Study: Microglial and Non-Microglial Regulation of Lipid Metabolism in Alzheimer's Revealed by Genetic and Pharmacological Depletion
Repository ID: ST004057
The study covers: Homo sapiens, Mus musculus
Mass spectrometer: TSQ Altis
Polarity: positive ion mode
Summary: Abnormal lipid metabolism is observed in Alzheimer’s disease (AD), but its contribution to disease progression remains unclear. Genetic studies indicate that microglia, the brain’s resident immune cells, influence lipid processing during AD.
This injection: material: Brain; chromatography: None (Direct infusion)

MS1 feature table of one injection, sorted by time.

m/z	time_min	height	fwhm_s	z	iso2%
981.6	0.87	3.6e5	263	-	-
839.0	0.87	3.3e5	5	-	-
939.4	0.87	3.3e5	3	1	-
536.9	0.88	7.2e5	2	-	-
591.0	0.88	4.9e5	3	-	-
582.1	0.88	4.6e5	10	-	-
619.8	0.88	4.4e5	4	-	-
860.5	0.88	4.3e5	298	-	-
623.6	0.88	4.0e5	6	-	-
846.2	0.88	3.7e5	9	-	-
852.2	0.88	3.7e5	6	-	-
997.8	0.88	3.5e5	5	-	-
871.7	0.88	3.3e5	4	-	-
781.5	0.89	1.4e6	2	-	-
578.5	0.89	5.3e5	12	-	-
751.6	0.89	4.9e5	7	-	-
864.5	0.89	4.3e5	274	-	-
989.6	0.89	4.1e5	260	1	-
871.3	0.89	3.9e5	9	1	-
728.9	0.89	3.9e5	3	-	-
901.9	0.89	3.8e5	7	-	-
993.5	0.89	3.5e5	12	-	-
612.6	0.90	5.5e5	12	-	-
639.6	0.90	4.5e5	5	-	-
994.5	0.90	3.9e5	268	1	-
955.4	0.90	3.8e5	11	-	-
636.0	0.90	7.4e5	13	-	-
787.7	0.90	7.1e5	9	-	-
895.7	0.90	4.7e5	3	-	-
631.7	0.90	4.2e5	3	-	-
906.8	0.90	3.5e5	17	-	-
904.9	0.90	3.0e5	7	-	-
511.7	0.90	3.0e5	3	-	-
647.2	0.91	4.9e5	4	-	-
691.2	0.91	4.5e5	6	-	-
913.5	0.91	4.3e5	21	-	-
876.8	0.91	3.5e5	3	-	-
591.8	0.91	3.3e5	8	-	-
864.9	0.91	3.2e5	4	-	-
987.9	0.91	3.0e5	248	-	-
